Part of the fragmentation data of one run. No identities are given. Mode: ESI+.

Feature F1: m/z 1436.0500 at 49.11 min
(704.739 833)  (705.763 978)  (706.804 186)
(718.759 118)  (719.780 136)  (730.777 887)
(731.788 1000)  (732.768 238)  (744.802 114)
(745.791 161)

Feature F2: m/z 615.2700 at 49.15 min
(239.287 221)  (340.177 30)  (341.179 16)
(342.128 57)  (383.385 11)  (516.669 11)
(596.868 107)  (598.303 1000)  (599.040 39)

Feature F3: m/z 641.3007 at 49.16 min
(516.783 225)  (529.627 131)  (538.726 298)
(584.712 154)  (585.677 979)  (596.593 1000)
(605.930 102)  (622.834 479)  (623.797 805)
(624.772 259)

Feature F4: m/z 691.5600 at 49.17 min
(184.177 1000)  (185.170 324)  (186.172 97)
(567.684 11)  (672.843 81)  (673.874 145)

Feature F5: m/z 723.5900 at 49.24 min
(104.107 12)  (125.000 21)  (184.073 1000)
(185.076 243)  (186.077 112)  (540.472 62)
(664.462 24)

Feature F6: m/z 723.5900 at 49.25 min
(184.097 1000)  (185.115 197)  (186.136 24)
(664.668 102)  (704.756 56)  (705.787 66)
(706.755 11)

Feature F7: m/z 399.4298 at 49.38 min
(128.130 25)  (129.123 25)  (199.212 156)
(199.899 23)  (219.278 33)  (273.221 59)
(299.258 1000)  (366.327 31)  (380.673 163)
(381.456 459)

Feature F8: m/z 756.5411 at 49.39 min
(184.087 586)  (185.082 229)  (186.153 164)
(339.405 1000)  (419.471 160)  (461.716 69)
(616.830 123)  (683.706 147)  (721.938 105)
(739.762 813)

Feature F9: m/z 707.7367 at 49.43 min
(184.097 1000)  (185.158 141)  (186.088 104)
(356.198 177)  (523.720 87)  (567.770 104)
(652.760 139)  (663.688 157)  (690.907 713)
(691.791 121)

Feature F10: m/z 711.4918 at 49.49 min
(390.422 102)  (569.746 64)  (598.699 103)
(652.734 1000)  (653.808 64)  (655.650 108)
(665.794 69)  (692.724 120)  (693.846 172)
(694.559 484)

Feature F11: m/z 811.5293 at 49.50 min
(106.912 42)  (184.073 1000)  (185.076 144)
(297.292 36)  (311.298 32)  (395.829 35)
(443.869 36)  (486.149 36)  (626.518 112)
(634.238 35)

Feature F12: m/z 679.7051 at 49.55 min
(124.999 16)  (184.073 1000)  (185.076 198)
(186.077 30)  (340.356 414)  (567.319 19)

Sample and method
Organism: Homo sapiens
Instrument: LTQ Orbitrap Velos
This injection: material: primary human airway epithelial cells; treatment: icMERS-CoV infection; time: 36 h; method: lipidomics LC-MS/MS positive mode, HSS T3 column, LTQ Orbitrap Velos
Title: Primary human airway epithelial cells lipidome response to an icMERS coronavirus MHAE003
